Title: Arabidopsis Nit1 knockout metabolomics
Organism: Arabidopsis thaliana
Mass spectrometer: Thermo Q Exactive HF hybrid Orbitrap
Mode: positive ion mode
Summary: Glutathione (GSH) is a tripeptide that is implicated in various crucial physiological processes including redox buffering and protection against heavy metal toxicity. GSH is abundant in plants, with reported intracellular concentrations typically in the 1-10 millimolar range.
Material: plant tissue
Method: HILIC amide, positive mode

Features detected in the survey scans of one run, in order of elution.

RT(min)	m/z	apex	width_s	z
6.74	396.1505	1.1e6	3	1
6.75	243.0533	2.0e6	2	1
6.75	281.0092	1.9e6	3	1
6.75	118.0652	1.7e6	2	-
6.75	103.0544	2.3e6	2	1
6.75	409.9212	2.2e6	2	1
6.76	325.9597	2.7e6	2	1
6.76	506.2060	2.4e6	2	1
6.76	380.2184	2.0e6	2	1
6.76	156.0422	1.0e6	8	-
6.76	418.1742	1.0e6	2	1
6.79	76.0758	2.7e6	2	-
6.79	581.1637	1.4e6	3	1
6.79	560.2342	1.3e6	3	1
6.79	130.0500	1.3e6	3	-
6.81	137.0632	3.6e6	3	1
6.81	299.1163	3.2e6	3	1
6.83	163.0901	2.5e6	3	1
6.83	74.0966	2.0e6	2	-
6.84	443.0955	2.1e6	2	1
6.84	422.1662	1.1e6	2	1
6.85	100.0758	3.8e6	9	-
6.86	160.1082	6.6e6	3	1
6.87	240.0821	1.9e6	18	-
6.87	208.0139	7.9e6	3	1
6.87	182.0580	4.2e6	3	1
6.87	86.0965	3.9e6	3	1
6.87	291.9752	1.6e6	3	-
6.87	122.9193	1.2e6	5	-
6.88	556.0150	8.8e6	3	1
6.88	518.0592	3.9e6	3	1
6.88	242.0614	3.3e6	3	1
6.88	400.1462	3.1e6	3	1
6.88	144.1020	2.8e6	3	1
6.88	238.0932	2.0e6	3	1
6.88	438.1022	1.7e6	3	1
6.88	639.9763	1.3e6	3	1
6.90	234.1257	1.7e6	15	-
6.90	204.1055	1.3e6	3	-
6.90	123.9279	2.7e6	6	-
6.92	201.0890	1.1e6	16	-
6.92	307.0792	1.0e6	3	-
6.94	712.6532	1.7e6	9	-
6.94	229.0662	1.5e6	2	-
6.94	79.9898	1.5e6	14	-
6.94	546.7283	1.4e6	8	-
6.95	376.8069	6.4e6	9	-
6.95	626.6933	3.8e6	8	1
6.95	210.8824	1.5e6	11	-
6.95	462.7664	1.3e6	9	-
6.95	72.7102	1.3e6	10	-
6.95	878.5771	1.0e6	9	1
6.96	794.6160	1.7e6	8	1
6.96	126.9209	1.4e6	10	-
6.96	710.6550	2.2e6	9	1
6.97	196.1809	1.8e6	2	1
6.98	294.8435	3.7e6	9	-
6.99	100.0758	2.3e6	2	-
6.99	184.0195	1.5e6	15	-
7.01	188.0508	8.9e6	2	1
7.01	245.0979	1.4e6	3	-
7.02	146.1653	6.6e6	4	-
7.02	88.0758	5.6e6	3	-
7.02	282.1780	4.9e6	2	-
7.02	132.1017	4.4e6	3	-
7.02	291.2344	2.5e6	2	-
7.02	130.0864	2.5e6	5	-
7.02	273.1214	2.2e6	2	-
7.02	164.0926	1.3e6	3	-
7.02	266.2231	1.2e6	2	-
7.03	74.0965	3.5e6	2	-
7.03	126.1367	2.9e6	3	-
7.03	217.1187	1.3e6	3	-
7.03	128.1402	1.2e6	3	-
7.04	222.1968	1.9e6	2	1
7.05	261.1561	2.1e6	4	1
7.05	291.9754	1.6e6	3	1
7.06	146.0813	1.7e6	17	-
7.06	118.0654	1.4e6	5	-
7.06	353.1713	1.0e6	3	1
7.07	146.0636	6.6e6	8	-
7.07	441.1795	2.0e6	3	1
7.09	74.0965	3.7e6	5	-
7.09	277.1583	1.0e6	2	1
7.10	62.0603	7.5e6	1	-
7.10	146.1653	6.0e6	4	1
7.11	88.0758	6.6e6	5	-
7.11	202.1263	5.1e6	34	1
7.11	332.1344	4.5e6	4	1
7.11	392.0748	3.8e6	3	1
7.11	188.1106	2.7e6	22	-
7.11	207.0654	1.9e6	3	1
7.11	290.0640	1.5e6	3	1
7.11	321.0950	4.1e6	3	1
7.11	194.1178	9.9e5	3	1
7.12	440.1768	1.6e6	3	-
7.13	131.1293	1.9e6	16	-
7.13	461.1062	1.2e6	3	1
7.14	88.0758	6.8e6	2	-
7.14	74.0965	3.7e6	2	-
7.16	129.1215	7.0e6	4	1
7.16	208.1811	5.0e6	2	1
7.16	326.1449	3.7e6	2	1
7.16	380.0972	2.1e6	3	1
7.16	307.0794	1.0e6	3	1
7.17	146.1653	5.8e6	2	-
7.17	132.1021	4.8e6	3	-
7.17	342.1413	3.7e6	3	1
7.17	180.0881	1.5e6	3	1
7.17	347.0744	1.4e6	2	1
7.17	396.1770	1.3e6	2	1
7.18	252.2074	7.7e6	2	1
7.18	88.0758	7.0e6	2	-
7.18	74.0965	4.2e6	2	-
7.18	263.0532	6.6e6	3	1
7.19	793.3300	1.1e6	3	1
7.20	118.0864	8.1e6	2	-
7.20	146.1654	4.5e6	2	-
7.20	146.0604	2.6e6	2	1
7.20	325.1399	1.9e6	2	-
7.20	118.0653	1.3e6	2	-
7.21	323.0566	4.2e6	3	1
7.21	74.0966	4.1e6	2	1
7.21	576.2296	3.2e6	2	1
7.21	597.1590	1.0e6	3	1
7.21	88.0758	6.4e6	2	-
7.22	386.1308	7.1e6	2	1
7.22	100.0758	6.0e6	17	-
7.22	224.0777	5.6e6	3	1
7.22	541.9996	2.0e6	3	1
7.22	146.0813	1.9e6	12	-
7.22	504.0436	1.8e6	2	1
7.22	483.1142	1.7e6	2	1
7.22	466.0878	1.2e6	2	1
7.23	256.2023	2.3e6	2	1
7.23	335.0743	1.8e6	5	1
7.23	303.1933	1.5e6	2	-
7.25	217.1186	2.5e6	2	1
7.26	282.1201	7.1e6	2	1
7.26	88.0758	6.5e6	8	-
7.26	146.1653	5.2e6	7	-
7.26	215.0505	2.9e6	2	-
7.26	320.0761	1.6e6	2	1
7.27	340.1429	1.2e6	3	-
7.27	176.0110	7.9e6	3	1
7.27	522.2010	7.4e6	3	1
7.27	70.0653	4.6e6	1	1
7.28	225.9703	1.1e6	3	-
7.29	133.0320	3.0e6	2	-
7.30	118.0686	7.3e6	3	1
7.30	271.1511	7.0e6	3	1
7.30	158.0612	6.5e6	3	1
7.30	146.0636	6.4e6	13	-
7.30	439.2192	4.4e6	2	1
7.30	135.6440	1.5e6	2	-
7.30	136.5166	1.5e6	2	-
7.30	300.1658	1.0e6	3	-
7.30	526.1428	1.0e6	2	-
7.30	422.1661	4.4e6	4	1
7.30	305.1210	4.3e6	2	1
7.30	123.0554	3.8e6	3	-
7.30	279.1109	2.9e6	3	1
7.30	267.1108	1.7e6	4	-
7.30	215.1491	1.2e6	2	-
7.30	201.1713	1.1e6	2	-
7.31	484.1853	1.1e6	2	-
7.32	250.1475	7.9e6	2	1
7.32	288.1038	3.5e6	3	1
7.33	225.0760	2.3e6	3	1
7.33	443.0955	2.1e6	4	-
7.33	207.0654	1.2e6	2	-
7.34	409.1111	3.2e6	3	1
7.34	432.1869	1.8e6	2	-
7.34	118.0653	1.7e6	20	-
7.34	246.1339	1.2e6	8	1
7.35	309.0409	4.2e6	3	1
7.35	74.0965	3.7e6	9	-
7.35	244.2136	7.0e6	2	1
7.35	247.0792	1.4e6	3	-
7.38	197.0326	8.0e6	2	1
7.38	181.0586	4.4e6	3	1
7.38	291.1666	1.5e6	10	1
7.38	375.0926	6.5e6	4	1
7.38	88.0758	6.1e6	8	-
7.38	141.0660	5.9e6	3	1
7.38	221.0309	3.0e6	9	-
7.38	380.0778	2.2e6	3	1
7.38	492.1485	1.5e6	3	1
7.39	127.0391	2.2e6	11	-
7.40	123.0669	4.0e6	3	1
7.40	212.1761	7.5e6	3	1
7.40	413.0486	5.9e6	3	-
7.40	253.0588	5.3e6	3	1
7.40	397.0747	1.9e6	4	1
7.40	363.0693	1.8e6	2	-
7.40	284.0899	1.4e6	4	1
7.40	215.1023	1.4e6	3	-
7.40	379.0827	1.3e6	3	-
7.40	248.0324	1.0e6	3	-
7.41	100.0758	5.2e6	6	-
